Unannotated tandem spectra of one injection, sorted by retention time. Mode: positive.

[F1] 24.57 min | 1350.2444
659.577 : 8 / 901.699 : 6 / 965.291 : 11 / 970.390 : 11 / 971.923 : 9 / 1025.046 : 12 / 1063.219 : 12 / 1093.360 : 12 / 1114.090 : 14 / 1128.638 : 20 / 1187.124 : 10 / 1261.922 : 100 / 1262.575 : 6 / 1265.753 : 44 / 1287.745 : 17 / 1290.027 : 22 / 1293.917 : 10 / 1307.737 : 17 / 1310.469 : 23 / 1331.409 : 25 / 1332.150 : 24

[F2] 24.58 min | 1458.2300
1145.008 : 1 / 1159.153 : 3 / 1173.187 : 2 / 1233.203 : 9 / 1246.682 : 4 / 1247.376 : 12 / 1261.219 : 4 / 1320.642 : 3 / 1321.310 : 26 / 1335.169 : 100 / 1336.170 : 2 / 1337.270 : 2 / 1349.344 : 1 / 1350.632 : 14 / 1351.272 : 33 / 1352.113 : 2 / 1353.348 : 1 / 1370.096 : 1 / 1409.268 : 32 / 1421.448 : 1 / 1423.134 : 38 / 1424.052 : 2 / 1425.231 : 12 / 1440.642 : 5 / 1441.404 : 8 / 1442.225 : 1

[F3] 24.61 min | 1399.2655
981.168 : 1 / 1087.130 : 2 / 1100.142 : 1 / 1101.020 : 5 / 1114.310 : 1 / 1115.138 : 4 / 1174.255 : 3 / 1175.140 : 9 / 1188.173 : 6 / 1189.125 : 25 / 1202.260 : 2 / 1203.151 : 3 / 1261.158 : 1 / 1262.257 : 4 / 1263.125 : 19 / 1275.252 : 6 / 1277.026 : 100 / 1290.998 : 2 / 1292.456 : 15 / 1293.223 : 42 / 1312.064 : 2 / 1349.906 : 2 / 1351.053 : 22 / 1364.580 : 2 / 1365.249 : 5 / 1367.229 : 8 / 1381.520 : 1 / 1383.222 : 5

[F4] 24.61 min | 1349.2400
598.533 : 21 / 701.529 : 17 / 742.762 : 17 / 759.594 : 10 / 779.311 : 12 / 852.605 : 19 / 898.839 : 12 / 979.352 : 13 / 1032.729 : 10 / 1079.632 : 12 / 1102.013 : 16 / 1103.727 : 15 / 1161.271 : 10 / 1187.111 : 41 / 1228.042 : 10 / 1261.306 : 100 / 1265.645 : 14 / 1282.288 : 13 / 1288.482 : 11 / 1289.579 : 55 / 1291.865 : 30 / 1298.196 : 13 / 1311.581 : 28 / 1313.456 : 17 / 1314.216 : 35 / 1330.046 : 21 / 1331.709 : 43 / 1332.718 : 14

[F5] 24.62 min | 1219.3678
267.183 : 25 / 281.029 : 16 / 285.219 : 20 / 341.092 : 94 / 342.088 : 26 / 355.154 : 68 / 357.130 : 29 / 371.087 : 66 / 372.033 : 34 / 373.177 : 52 / 429.182 : 100 / 430.252 : 47 / 445.058 : 96 / 446.359 : 47 / 447.136 : 28 / 457.507 : 15 / 505.115 : 24 / 566.506 : 17 / 594.570 : 22 / 889.268 : 17 / 902.453 : 16 / 998.108 : 22 / 1030.827 : 19 / 1057.253 : 18 / 1131.204 : 50 / 1132.016 : 27 / 1133.155 : 41 / 1201.980 : 23

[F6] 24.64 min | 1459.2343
536.244 : 15 / 817.285 : 12 / 819.328 : 6 / 854.728 : 34 / 938.010 : 12 / 1026.038 : 28 / 1071.035 : 11 / 1175.947 : 20 / 1234.426 : 16 / 1235.125 : 88 / 1236.427 : 22 / 1248.130 : 55 / 1249.037 : 57 / 1250.217 : 10 / 1264.222 : 10 / 1322.355 : 20 / 1324.135 : 98 / 1337.311 : 43 / 1338.366 : 87 / 1352.380 : 16 / 1354.356 : 25 / 1371.798 : 12 / 1402.209 : 8 / 1412.124 : 100 / 1426.415 : 86 / 1428.170 : 60 / 1443.346 : 6 / 1444.209 : 31

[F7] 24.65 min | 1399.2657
1026.196 : 1 / 1086.281 : 1 / 1099.163 : 2 / 1100.334 : 4 / 1114.348 : 4 / 1173.365 : 2 / 1174.296 : 11 / 1187.412 : 5 / 1188.313 : 18 / 1202.377 : 2 / 1237.290 : 1 / 1261.604 : 7 / 1262.290 : 16 / 1274.513 : 3 / 1276.140 : 100 / 1277.099 : 1 / 1290.667 : 2 / 1291.528 : 12 / 1292.312 : 33 / 1310.555 : 2 / 1311.306 : 4 / 1349.637 : 8 / 1350.335 : 21 / 1364.343 : 8 / 1366.144 : 8 / 1380.857 : 2 / 1382.181 : 6

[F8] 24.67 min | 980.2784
147.066 : 19 / 149.045 : 74 / 167.056 : 9 / 207.033 : 17 / 209.012 : 5 / 221.085 : 90 / 223.063 : 3 / 225.043 : 55 / 239.095 : 32 / 265.019 : 2 / 266.999 : 14 / 281.052 : 100 / 285.010 : 32 / 295.103 : 7 / 299.062 : 77 / 324.987 : 5 / 326.967 : 12 / 341.019 : 91 / 344.977 : 19 / 355.071 : 91 / 359.029 : 77 / 400.986 : 17 / 415.037 : 49 / 418.996 : 5 / 429.089 : 25 / 460.959 : 2 / 475.004 : 9 / 503.113 : 3

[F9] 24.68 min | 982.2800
147.066 : 22 / 149.045 : 100 / 207.033 : 17 / 221.085 : 93 / 222.085 : 21 / 223.081 : 17 / 225.043 : 62 / 239.095 : 32 / 281.051 : 89 / 282.052 : 30 / 283.049 : 23 / 285.010 : 28 / 299.062 : 68 / 300.063 : 19 / 301.060 : 20 / 341.018 : 71 / 342.019 : 28 / 343.017 : 32 / 344.977 : 17 / 355.071 : 67 / 356.072 : 27 / 357.068 : 32 / 359.029 : 67 / 360.030 : 20 / 361.027 : 25 / 415.037 : 28 / 416.037 : 17 / 417.034 : 20

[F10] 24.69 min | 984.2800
147.066 : 23 / 149.045 : 100 / 151.042 : 21 / 221.085 : 97 / 222.085 : 34 / 223.081 : 35 / 225.043 : 60 / 226.043 : 22 / 227.040 : 26 / 239.095 : 39 / 281.051 : 75 / 282.052 : 45 / 283.048 : 56 / 285.010 : 21 / 299.063 : 56 / 300.062 : 34 / 301.059 : 46 / 341.018 : 58 / 342.019 : 37 / 343.016 : 59 / 355.070 : 43 / 356.071 : 40 / 357.068 : 64 / 359.030 : 36 / 360.029 : 27 / 361.027 : 48 / 416.036 : 24 / 417.035 : 29

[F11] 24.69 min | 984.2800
281.082 : 60 / 282.056 : 31 / 283.070 : 44 / 284.091 : 13 / 285.034 : 10 / 298.898 : 16 / 299.964 : 10 / 301.073 : 12 / 341.032 : 20 / 342.069 : 14 / 343.065 : 22 / 355.147 : 33 / 356.161 : 26 / 357.124 : 40 / 358.131 : 16 / 359.105 : 14 / 429.122 : 58 / 430.160 : 64 / 431.145 : 100 / 432.127 : 51 / 433.199 : 37 / 503.144 : 36 / 504.184 : 45 / 505.136 : 94 / 506.149 : 52 / 507.146 : 49 / 966.881 : 14 / 967.509 : 32

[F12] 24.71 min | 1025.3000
372.213 : 44 / 430.920 : 25 / 595.046 : 24 / 639.609 : 74 / 651.686 : 50 / 673.686 : 36 / 767.783 : 91 / 785.534 : 35 / 802.956 : 48 / 848.951 : 48 / 895.524 : 85 / 925.954 : 43 / 937.285 : 32 / 965.640 : 76 / 977.725 : 62 / 979.955 : 32 / 986.874 : 71 / 989.454 : 57 / 990.740 : 100 / 992.893 : 29 / 994.716 : 48 / 995.922 : 49 / 997.750 : 54 / 1000.783 : 41 / 1004.912 : 87 / 1007.990 : 80 / 1013.794 : 36 / 1016.623 : 44

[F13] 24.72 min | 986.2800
281.008 : 40 / 282.033 : 35 / 283.037 : 69 / 284.014 : 32 / 284.998 : 24 / 301.062 : 18 / 340.980 : 14 / 342.984 : 32 / 343.998 : 20 / 355.113 : 28 / 356.090 : 22 / 357.067 : 57 / 358.036 : 35 / 359.079 : 27 / 429.088 : 27 / 430.131 : 43 / 431.073 : 100 / 432.080 : 79 / 433.082 : 87 / 434.060 : 27 / 503.136 : 18 / 504.171 : 33 / 505.110 : 71 / 506.164 : 77 / 507.108 : 80 / 508.119 : 38 / 509.079 : 20 / 969.165 : 46

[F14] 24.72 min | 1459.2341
549.137 : 6 / 894.484 : 17 / 986.118 : 12 / 989.195 : 30 / 1011.174 : 11 / 1147.045 : 12 / 1175.318 : 19 / 1178.972 : 14 / 1235.265 : 28 / 1248.348 : 12 / 1249.447 : 84 / 1251.133 : 13 / 1296.499 : 12 / 1323.095 : 85 / 1336.138 : 33 / 1337.169 : 35 / 1353.209 : 47 / 1372.242 : 42 / 1409.927 : 6 / 1411.380 : 42 / 1416.302 : 12 / 1424.687 : 56 / 1425.399 : 72 / 1427.089 : 56 / 1433.206 : 34 / 1442.691 : 15 / 1443.425 : 100 / 1449.189 : 14

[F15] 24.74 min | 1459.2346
1072.240 : 2 / 1086.115 : 1 / 1133.174 : 1 / 1174.447 : 2 / 1233.204 : 2 / 1234.171 : 6 / 1247.194 : 3 / 1248.276 : 15 / 1261.399 : 5 / 1262.286 : 29 / 1322.119 : 24 / 1335.496 : 35 / 1336.286 : 100 / 1337.030 : 3 / 1350.189 : 2 / 1351.620 : 21 / 1352.355 : 29 / 1353.084 : 2 / 1361.786 : 1 / 1371.322 : 2 / 1410.207 : 35 / 1423.821 : 27 / 1424.468 : 44 / 1426.119 : 22 / 1440.309 : 2 / 1441.639 : 9 / 1442.421 : 14 / 1444.022 : 1

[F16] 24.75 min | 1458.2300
1085.113 : 1 / 1159.074 : 4 / 1173.044 : 3 / 1232.969 : 4 / 1247.109 : 18 / 1261.098 : 21 / 1296.042 : 1 / 1321.038 : 22 / 1334.493 : 19 / 1335.148 : 100 / 1336.685 : 2 / 1349.242 : 2 / 1350.529 : 8 / 1351.187 : 26 / 1352.652 : 1 / 1370.131 : 5 / 1409.172 : 30 / 1421.668 : 2 / 1422.560 : 13 / 1423.244 : 48 / 1424.480 : 4 / 1425.196 : 13 / 1440.953 : 16 / 1442.052 : 1

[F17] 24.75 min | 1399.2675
1087.981 : 3 / 1100.378 : 3 / 1101.263 : 2 / 1102.077 : 5 / 1116.299 : 3 / 1174.051 : 3 / 1175.120 : 9 / 1176.134 : 9 / 1189.261 : 8 / 1190.109 : 19 / 1204.299 : 3 / 1262.219 : 3 / 1263.128 : 11 / 1264.083 : 26 / 1276.489 : 10 / 1277.442 : 34 / 1278.220 : 100 / 1292.413 : 5 / 1293.426 : 15 / 1294.211 : 43 / 1352.054 : 56 / 1352.765 : 2 / 1365.603 : 11 / 1366.318 : 27 / 1367.397 : 4 / 1368.268 : 15 / 1383.576 : 5 / 1384.249 : 12

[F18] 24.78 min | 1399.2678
1027.235 : 1 / 1100.214 : 1 / 1101.109 : 4 / 1115.280 : 3 / 1174.411 : 3 / 1175.228 : 9 / 1188.219 : 7 / 1189.157 : 11 / 1203.308 : 3 / 1221.384 : 1 / 1263.060 : 22 / 1274.842 : 3 / 1276.377 : 32 / 1277.276 : 100 / 1291.331 : 4 / 1292.447 : 12 / 1293.304 : 37 / 1294.250 : 2 / 1295.091 : 2 / 1312.140 : 2 / 1351.084 : 25 / 1351.819 : 2 / 1364.628 : 7 / 1365.341 : 16 / 1366.616 : 2 / 1367.308 : 6 / 1382.380 : 3 / 1383.336 : 8

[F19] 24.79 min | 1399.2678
1012.053 : 1 / 1099.423 : 2 / 1100.163 : 2 / 1114.160 : 3 / 1173.274 : 1 / 1174.236 : 8 / 1186.970 : 3 / 1188.143 : 20 / 1202.154 : 4 / 1262.133 : 21 / 1275.116 : 20 / 1276.153 : 100 / 1290.768 : 4 / 1292.206 : 33 / 1293.201 : 1 / 1309.277 : 1 / 1310.728 : 2 / 1311.418 : 1 / 1349.513 : 6 / 1350.310 : 19 / 1363.708 : 7 / 1364.412 : 10 / 1366.027 : 7 / 1381.887 : 7 / 1382.761 : 3

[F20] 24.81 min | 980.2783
147.066 : 21 / 149.045 : 71 / 167.055 : 10 / 207.032 : 17 / 221.085 : 98 / 225.043 : 52 / 239.095 : 34 / 266.999 : 12 / 268.315 : 4 / 281.051 : 100 / 285.010 : 27 / 295.099 : 5 / 299.062 : 77 / 324.985 : 4 / 326.966 : 9 / 341.018 : 84 / 344.978 : 16 / 355.071 : 89 / 359.029 : 75 / 370.664 : 3 / 400.986 : 15 / 415.037 : 44 / 429.089 : 25 / 466.919 : 3 / 475.001 : 5 / 585.793 : 4 / 762.946 : 3 / 768.835 : 3

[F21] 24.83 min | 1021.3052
426.508 : 65 / 469.501 : 33 / 481.390 : 31 / 557.127 : 37 / 562.627 : 43 / 607.577 : 46 / 635.028 : 49 / 663.572 : 65 / 704.723 : 39 / 721.508 : 100 / 775.445 : 35 / 787.434 : 62 / 798.423 : 32 / 871.355 : 32 / 881.903 : 52 / 891.475 : 64 / 901.857 : 33 / 941.933 : 31 / 961.946 : 57 / 973.813 : 33 / 978.519 : 35 / 979.572 : 38 / 985.995 : 46 / 1002.938 : 48 / 1003.957 : 31 / 1005.790 : 39 / 1007.622 : 30 / 1012.570 : 54

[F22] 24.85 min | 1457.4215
325.008 : 12 / 341.121 : 16 / 355.044 : 20 / 356.136 : 13 / 371.188 : 11 / 419.059 : 6 / 429.159 : 50 / 430.152 : 33 / 503.072 : 21 / 756.274 : 6 / 874.430 : 6 / 975.885 : 6 / 1170.481 : 10 / 1207.180 : 11 / 1281.256 : 9 / 1369.178 : 28 / 1372.254 : 9 / 1372.898 : 7 / 1383.449 : 9 / 1397.551 : 7 / 1399.618 : 10 / 1406.760 : 7 / 1407.605 : 91 / 1408.472 : 100 / 1421.359 : 14 / 1422.750 : 15 / 1440.188 : 7 / 1441.737 : 7

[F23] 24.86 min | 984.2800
147.066 : 30 / 149.045 : 100 / 221.085 : 100 / 222.086 : 45 / 223.081 : 35 / 225.042 : 33 / 239.098 : 37 / 281.050 : 99 / 282.051 : 38 / 283.049 : 44 / 299.062 : 54 / 301.060 : 58 / 336.838 : 23 / 341.016 : 52 / 342.018 : 30 / 343.015 : 59 / 355.073 : 27 / 356.072 : 35 / 357.071 : 67 / 358.886 : 24 / 360.028 : 36 / 361.028 : 44 / 392.242 : 25 / 415.038 : 29 / 417.037 : 25 / 508.590 : 28 / 563.077 : 27 / 775.394 : 25

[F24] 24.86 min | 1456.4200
325.108 : 8 / 341.098 : 5 / 355.051 : 43 / 429.151 : 56 / 503.182 : 29 / 577.289 : 12 / 651.280 : 9 / 718.678 : 4 / 977.933 : 4 / 1111.163 : 7 / 1160.274 : 4 / 1169.216 : 6 / 1172.082 : 4 / 1280.017 : 7 / 1355.217 : 6 / 1367.173 : 5 / 1368.258 : 44 / 1369.342 : 7 / 1390.663 : 4 / 1391.754 : 5 / 1396.679 : 8 / 1403.366 : 4 / 1404.555 : 14 / 1406.372 : 34 / 1407.436 : 100 / 1420.597 : 9 / 1421.544 : 31 / 1438.607 : 5

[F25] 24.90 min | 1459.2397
355.209 : 5 / 430.519 : 7 / 809.475 : 3 / 951.208 : 5 / 983.986 : 3 / 1123.372 : 3 / 1128.507 : 4 / 1171.822 : 3 / 1247.450 : 6 / 1248.311 : 14 / 1262.156 : 7 / 1310.326 : 3 / 1321.575 : 6 / 1322.300 : 9 / 1335.711 : 64 / 1336.391 : 100 / 1350.207 : 11 / 1351.292 : 20 / 1352.236 : 59 / 1371.303 : 8 / 1409.620 : 21 / 1410.479 : 22 / 1423.725 : 17 / 1424.405 : 26 / 1425.676 : 5 / 1426.315 : 9 / 1442.080 : 18 / 1442.877 : 3

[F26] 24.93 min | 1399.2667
966.843 : 2 / 1100.980 : 4 / 1115.066 : 4 / 1175.153 : 3 / 1188.164 : 7 / 1189.199 : 13 / 1203.231 : 4 / 1224.094 : 2 / 1261.410 : 2 / 1262.556 : 4 / 1263.251 : 15 / 1275.523 : 7 / 1276.943 : 100 / 1277.715 : 3 / 1291.527 : 5 / 1292.411 : 15 / 1293.144 : 28 / 1293.903 : 3 / 1311.892 : 4 / 1312.764 : 2 / 1350.137 : 5 / 1351.217 : 24 / 1363.285 : 1 / 1364.707 : 5 / 1365.336 : 18 / 1367.232 : 6 / 1382.966 : 6 / 1385.667 : 2

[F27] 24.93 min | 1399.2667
711.366 : 2 / 1099.191 : 2 / 1100.185 : 4 / 1114.100 : 3 / 1173.265 : 5 / 1174.258 : 4 / 1187.621 : 9 / 1188.297 : 14 / 1202.303 : 2 / 1236.828 : 2 / 1261.273 : 8 / 1262.299 : 19 / 1275.239 : 17 / 1276.309 : 100 / 1277.109 : 4 / 1291.443 : 16 / 1292.346 : 35 / 1293.564 : 2 / 1311.138 : 3 / 1312.003 : 2 / 1349.086 : 3 / 1349.761 : 5 / 1350.421 : 23 / 1363.147 : 4 / 1364.357 : 18 / 1366.199 : 6 / 1381.657 : 3 / 1382.400 : 3

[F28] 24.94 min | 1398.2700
1099.283 : 5 / 1113.180 : 4 / 1127.312 : 2 / 1173.306 : 9 / 1187.326 : 25 / 1201.347 : 4 / 1222.246 : 3 / 1261.273 : 18 / 1262.227 : 2 / 1273.430 : 3 / 1274.647 : 21 / 1275.322 : 100 / 1288.948 : 4 / 1290.035 : 6 / 1291.291 : 68 / 1310.213 : 16 / 1335.308 : 2 / 1338.384 : 2 / 1347.758 : 3 / 1349.243 : 27 / 1361.825 : 2 / 1362.742 : 5 / 1363.479 : 22 / 1365.311 : 7 / 1376.225 : 2 / 1379.845 : 2 / 1380.650 : 9 / 1381.423 : 5

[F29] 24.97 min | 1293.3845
281.064 : 37 / 325.020 : 16 / 341.008 : 51 / 342.029 : 27 / 343.047 : 28 / 354.976 : 99 / 356.123 : 42 / 357.057 : 29 / 371.102 : 100 / 372.204 : 51 / 373.100 : 22 / 429.160 : 87 / 430.251 : 31 / 431.153 : 28 / 445.188 : 74 / 446.172 : 44 / 447.160 : 25 / 503.097 : 37 / 504.132 : 26 / 505.148 : 14 / 519.149 : 28 / 1204.281 : 11 / 1205.992 : 44 / 1208.749 : 11 / 1234.165 : 21 / 1262.081 : 12 / 1276.687 : 15 / 1278.358 : 15

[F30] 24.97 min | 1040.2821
147.066 : 17 / 149.045 : 73 / 207.034 : 19 / 221.085 : 91 / 222.084 : 20 / 225.044 : 54 / 226.043 : 10 / 239.095 : 24 / 267.000 : 15 / 281.052 : 92 / 282.051 : 28 / 285.010 : 40 / 286.009 : 13 / 299.063 : 60 / 300.062 : 21 / 326.966 : 10 / 341.018 : 55 / 342.021 : 26 / 344.975 : 16 / 355.071 : 100 / 356.072 : 52 / 359.030 : 39 / 360.029 : 19 / 400.987 : 14 / 401.989 : 11 / 415.037 : 35 / 416.040 : 16 / 429.087 : 9

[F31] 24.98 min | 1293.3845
282.046 : 17 / 341.044 : 59 / 342.187 : 14 / 355.122 : 100 / 356.023 : 34 / 359.013 : 26 / 371.104 : 85 / 372.145 : 34 / 429.133 : 90 / 430.108 : 47 / 445.146 : 91 / 446.074 : 65 / 503.033 : 51 / 504.216 : 18 / 520.274 : 18 / 594.144 : 19 / 668.186 : 16 / 744.161 : 19 / 1041.977 : 13 / 1070.984 : 14 / 1071.970 : 19 / 1189.166 : 17 / 1203.233 : 22 / 1204.957 : 45 / 1206.031 : 13 / 1232.982 : 14 / 1235.786 : 16 / 1277.072 : 37

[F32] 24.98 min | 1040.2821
147.066 : 15 / 149.045 : 52 / 167.056 : 6 / 207.033 : 13 / 209.010 : 4 / 221.085 : 73 / 225.043 : 42 / 239.095 : 25 / 267.000 : 15 / 281.051 : 70 / 283.031 : 3 / 285.010 : 29 / 295.101 : 3 / 299.062 : 54 / 324.985 : 4 / 326.966 : 10 / 341.018 : 57 / 344.976 : 14 / 355.071 : 100 / 359.029 : 46 / 373.082 : 2 / 400.986 : 15 / 415.037 : 30 / 418.999 : 5 / 429.089 : 9 / 460.951 : 4 / 475.003 : 4 / 525.442 : 2

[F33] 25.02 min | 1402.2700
556.433 : 4 / 982.229 : 4 / 1010.340 : 5 / 1041.129 : 6 / 1101.195 : 6 / 1117.119 : 6 / 1177.185 : 5 / 1190.517 : 5 / 1191.234 : 16 / 1264.769 : 26 / 1265.375 : 6 / 1276.723 : 8 / 1277.541 : 29 / 1278.432 : 53 / 1279.215 : 100 / 1293.341 : 20 / 1294.338 : 13 / 1295.228 : 65 / 1313.939 : 10 / 1314.953 : 5 / 1351.719 : 7 / 1353.241 : 28 / 1365.038 : 9 / 1366.324 : 10 / 1367.305 : 19 / 1369.198 : 21 / 1385.052 : 11 / 1386.211 : 4

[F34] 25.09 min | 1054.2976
134.076 : 13 / 147.065 : 17 / 149.045 : 52 / 182.021 : 13 / 221.084 : 79 / 225.044 : 51 / 226.847 : 13 / 239.098 : 27 / 267.000 : 20 / 281.051 : 76 / 299.063 : 51 / 341.019 : 56 / 347.208 : 13 / 355.071 : 100 / 359.028 : 43 / 390.751 : 13 / 415.037 : 40 / 424.777 : 12 / 437.417 : 12 / 515.376 : 13 / 665.053 : 14 / 670.451 : 16 / 735.578 : 12 / 845.403 : 14 / 846.647 : 14 / 1000.556 : 13

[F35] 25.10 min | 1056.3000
147.066 : 20 / 149.045 : 85 / 207.033 : 17 / 221.085 : 100 / 222.085 : 26 / 225.043 : 57 / 239.095 : 29 / 267.000 : 19 / 281.051 : 87 / 282.052 : 28 / 283.049 : 19 / 285.010 : 40 / 299.062 : 66 / 300.062 : 19 / 301.060 : 16 / 341.018 : 58 / 342.019 : 24 / 343.017 : 18 / 344.977 : 15 / 355.071 : 96 / 356.071 : 40 / 357.068 : 37 / 359.029 : 44 / 360.029 : 18 / 361.027 : 16 / 400.985 : 15 / 415.038 : 27 / 417.036 : 16

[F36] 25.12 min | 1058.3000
149.045 : 100 / 221.085 : 98 / 222.085 : 38 / 223.081 : 38 / 225.043 : 57 / 226.044 : 24 / 227.040 : 25 / 239.095 : 32 / 281.051 : 82 / 282.052 : 38 / 283.049 : 52 / 285.010 : 37 / 299.062 : 56 / 300.063 : 29 / 301.060 : 38 / 341.018 : 53 / 342.017 : 34 / 343.016 : 45 / 355.070 : 76 / 356.071 : 49 / 357.068 : 71 / 358.068 : 23 / 359.030 : 30 / 360.029 : 28 / 361.027 : 30 / 415.037 : 22 / 416.038 : 21 / 417.036 : 30

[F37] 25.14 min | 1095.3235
541.425 : 28 / 634.937 : 43 / 681.254 : 11 / 745.525 : 24 / 759.970 : 25 / 778.237 : 70 / 799.928 : 27 / 910.829 : 13 / 978.027 : 22 / 990.209 : 18 / 998.779 : 52 / 1042.692 : 19 / 1051.744 : 11 / 1052.537 : 21 / 1055.791 : 7 / 1061.075 : 23 / 1066.228 : 67 / 1073.034 : 29 / 1075.811 : 7 / 1078.069 : 11 / 1079.094 : 100

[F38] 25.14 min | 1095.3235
292.191 : 9 / 394.709 : 6 / 423.374 : 7 / 452.377 : 30 / 463.471 : 27 / 612.549 : 20 / 647.487 : 17 / 705.418 : 8 / 718.826 : 19 / 726.545 : 10 / 754.865 : 27 / 761.687 : 47 / 783.629 : 30 / 857.092 : 48 / 923.447 : 8 / 924.085 : 13 / 963.821 : 12 / 1009.792 : 14 / 1044.542 : 18 / 1050.949 : 15 / 1053.105 : 8 / 1054.602 : 9 / 1055.719 : 24 / 1075.256 : 100 / 1077.123 : 32 / 1087.507 : 27

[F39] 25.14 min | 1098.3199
646.461 : 13 / 661.725 : 40 / 685.777 : 57 / 780.919 : 49 / 786.504 : 62 / 837.683 : 31 / 896.215 : 76 / 908.196 : 15 / 923.240 : 69 / 923.855 : 27 / 928.447 : 27 / 955.199 : 31 / 971.834 : 26 / 1013.953 : 38 / 1037.550 : 29 / 1039.084 : 53 / 1050.072 : 74 / 1060.823 : 42 / 1067.668 : 53 / 1071.733 : 38 / 1080.713 : 35 / 1081.363 : 100 / 1087.899 : 25

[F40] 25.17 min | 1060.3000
267.014 : 13 / 268.966 : 13 / 281.010 : 28 / 282.075 : 23 / 283.063 : 39 / 284.028 : 16 / 285.032 : 14 / 343.067 : 16 / 355.073 : 52 / 356.110 : 59 / 357.063 : 100 / 358.056 : 65 / 359.073 : 47 / 360.050 : 13 / 361.022 : 11 / 429.141 : 17 / 430.087 : 22 / 431.073 : 45 / 432.097 : 34 / 433.079 : 33 / 434.107 : 13 / 504.148 : 15 / 505.130 : 44 / 506.133 : 33 / 507.132 : 43 / 508.144 : 15 / 1042.474 : 17 / 1043.307 : 38

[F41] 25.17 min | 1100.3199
267.183 : 24 / 281.051 : 36 / 341.182 : 25 / 355.108 : 51 / 357.146 : 18 / 428.507 : 32 / 429.145 : 100 / 489.207 : 16 / 496.345 : 23 / 503.235 : 72 / 576.158 : 19 / 651.403 : 20 / 744.116 : 21 / 782.204 : 17 / 866.072 : 29 / 870.805 : 30 / 1013.074 : 29 / 1015.872 : 17 / 1036.728 : 21 / 1038.042 : 27 / 1040.860 : 69 / 1056.730 : 18 / 1065.787 : 16 / 1069.559 : 19 / 1075.089 : 26 / 1076.943 : 17 / 1081.253 : 69 / 1082.415 : 70

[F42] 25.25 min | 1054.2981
117.948 : 4 / 147.066 : 16 / 149.045 : 59 / 167.055 : 5 / 207.033 : 13 / 221.085 : 89 / 225.043 : 48 / 239.095 : 27 / 267.001 : 14 / 281.051 : 72 / 285.010 : 34 / 287.150 : 5 / 299.062 : 61 / 326.964 : 8 / 341.018 : 64 / 344.976 : 16 / 355.071 : 100 / 359.029 : 49 / 400.986 : 21 / 415.038 : 33 / 429.087 : 12 / 460.958 : 6 / 541.761 : 5 / 554.126 : 5 / 594.463 : 5 / 763.232 : 4 / 786.268 : 5 / 869.026 : 5

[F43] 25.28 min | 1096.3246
354.885 : 8 / 365.300 : 9 / 489.428 : 11 / 495.680 : 11 / 521.389 : 7 / 571.285 : 10 / 638.590 : 10 / 658.914 : 8 / 749.437 : 10 / 826.491 : 9 / 855.852 : 8 / 922.027 : 14 / 925.924 : 23 / 939.101 : 14 / 998.351 : 12 / 1005.831 : 9 / 1009.099 : 23 / 1009.961 : 21 / 1038.109 : 14 / 1039.366 : 12 / 1040.007 : 13 / 1043.265 : 13 / 1050.766 : 9 / 1060.884 : 17 / 1062.321 : 30 / 1072.695 : 20 / 1077.780 : 34 / 1079.231 : 100

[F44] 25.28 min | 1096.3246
277.182 : 15 / 325.265 : 19 / 403.294 : 18 / 509.604 : 21 / 637.288 : 25 / 690.996 : 23 / 715.609 : 39 / 721.826 : 21 / 734.588 : 28 / 769.832 : 31 / 796.580 : 18 / 878.704 : 22 / 882.898 : 36 / 891.646 : 35 / 969.811 : 23 / 1035.974 : 30 / 1037.001 : 48 / 1050.525 : 18 / 1053.277 : 36 / 1059.859 : 68 / 1063.215 : 16 / 1064.145 : 16 / 1065.738 : 24 / 1066.786 : 46 / 1078.272 : 100 / 1079.077 : 82 / 1079.743 : 18 / 1085.721 : 22

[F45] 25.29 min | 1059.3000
147.066 : 21 / 149.045 : 91 / 221.085 : 100 / 222.085 : 38 / 223.081 : 46 / 225.044 : 40 / 227.039 : 33 / 239.097 : 32 / 281.052 : 65 / 282.052 : 31 / 283.048 : 43 / 285.008 : 31 / 287.009 : 30 / 299.061 : 54 / 300.063 : 29 / 301.060 : 33 / 302.058 : 24 / 341.018 : 42 / 342.017 : 29 / 343.017 : 49 / 355.070 : 61 / 356.070 : 59 / 357.068 : 56 / 358.068 : 37 / 359.031 : 26 / 361.026 : 36 / 417.035 : 24 / 656.366 : 20

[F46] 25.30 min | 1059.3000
266.980 : 15 / 281.052 : 38 / 282.056 : 36 / 283.073 : 50 / 284.043 : 12 / 300.096 : 11 / 341.181 : 16 / 342.075 : 19 / 343.184 : 16 / 344.144 : 11 / 355.141 : 63 / 356.104 : 69 / 357.107 : 100 / 358.110 : 67 / 359.131 : 26 / 429.253 : 31 / 430.173 : 28 / 431.144 : 55 / 432.219 : 33 / 433.065 : 17 / 504.238 : 26 / 505.171 : 53 / 506.230 : 60 / 507.228 : 22 / 579.157 : 12 / 580.270 : 13 / 1041.023 : 20 / 1042.240 : 76

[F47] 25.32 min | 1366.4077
281.090 : 22 / 325.171 : 16 / 341.008 : 40 / 355.073 : 100 / 356.115 : 32 / 359.098 : 11 / 371.125 : 73 / 372.209 : 44 / 429.112 : 82 / 430.177 : 21 / 445.207 : 75 / 446.193 : 37 / 503.258 : 15 / 504.268 : 22 / 520.161 : 20 / 1024.386 : 11 / 1038.221 : 17 / 1185.304 : 14 / 1191.248 : 12 / 1200.388 : 10 / 1278.224 : 9 / 1279.222 : 34 / 1280.003 : 17 / 1303.594 : 11 / 1327.310 : 14 / 1330.859 : 9 / 1349.168 : 20 / 1350.003 : 9

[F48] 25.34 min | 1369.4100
324.962 : 22 / 342.052 : 42 / 355.092 : 56 / 356.074 : 65 / 357.045 : 65 / 358.855 : 30 / 371.117 : 100 / 372.155 : 55 / 373.130 : 25 / 429.185 : 59 / 430.143 : 72 / 431.195 : 50 / 445.144 : 86 / 446.173 : 46 / 447.126 : 56 / 448.097 : 47 / 503.035 : 40 / 587.485 : 22 / 1085.329 : 29 / 1261.179 : 26 / 1262.362 : 40 / 1281.201 : 86 / 1309.293 : 39 / 1336.299 : 38 / 1350.310 : 56 / 1351.377 : 59 / 1352.333 : 30 / 1353.345 : 25

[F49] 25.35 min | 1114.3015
147.066 : 21 / 149.045 : 63 / 207.033 : 18 / 209.012 : 10 / 221.085 : 100 / 222.085 : 19 / 225.043 : 75 / 239.095 : 27 / 267.000 : 15 / 281.052 : 80 / 282.052 : 28 / 285.011 : 39 / 286.011 : 10 / 299.062 : 57 / 300.063 : 18 / 326.965 : 10 / 341.019 : 77 / 342.019 : 33 / 344.977 : 19 / 355.071 : 90 / 356.071 : 47 / 359.029 : 68 / 360.029 : 28 / 400.984 : 15 / 415.036 : 23 / 416.037 : 10 / 429.086 : 12 / 430.090 : 13

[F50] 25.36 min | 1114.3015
147.066 : 14 / 149.045 : 63 / 167.056 : 12 / 207.033 : 23 / 209.012 : 7 / 221.085 : 92 / 223.063 : 5 / 225.043 : 72 / 239.095 : 36 / 266.999 : 27 / 281.051 : 84 / 283.028 : 6 / 285.010 : 45 / 299.062 : 67 / 326.967 : 12 / 341.018 : 95 / 344.978 : 14 / 355.070 : 100 / 359.029 : 64 / 394.341 : 4 / 400.985 : 24 / 415.036 : 28 / 419.002 : 6 / 429.091 : 19 / 438.129 : 4 / 475.003 : 6 / 633.485 : 4 / 964.595 : 4

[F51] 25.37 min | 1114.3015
248.976 : 2 / 250.981 : 1 / 265.038 : 2 / 267.037 : 7 / 268.958 : 2 / 281.029 : 23 / 282.942 : 1 / 285.024 : 3 / 295.120 : 2 / 299.120 : 5 / 324.997 : 7 / 326.964 : 3 / 341.000 : 25 / 355.064 : 81 / 358.984 : 5 / 369.196 : 3 / 415.068 : 6 / 429.095 : 100 / 502.227 : 1 / 503.134 : 26 / 577.197 : 3 / 650.675 : 1 / 651.327 : 2 / 1054.124 : 1 / 1076.023 : 1 / 1077.032 : 2 / 1095.319 : 2 / 1096.385 : 4

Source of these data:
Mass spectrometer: LTQ Velos ETD
Run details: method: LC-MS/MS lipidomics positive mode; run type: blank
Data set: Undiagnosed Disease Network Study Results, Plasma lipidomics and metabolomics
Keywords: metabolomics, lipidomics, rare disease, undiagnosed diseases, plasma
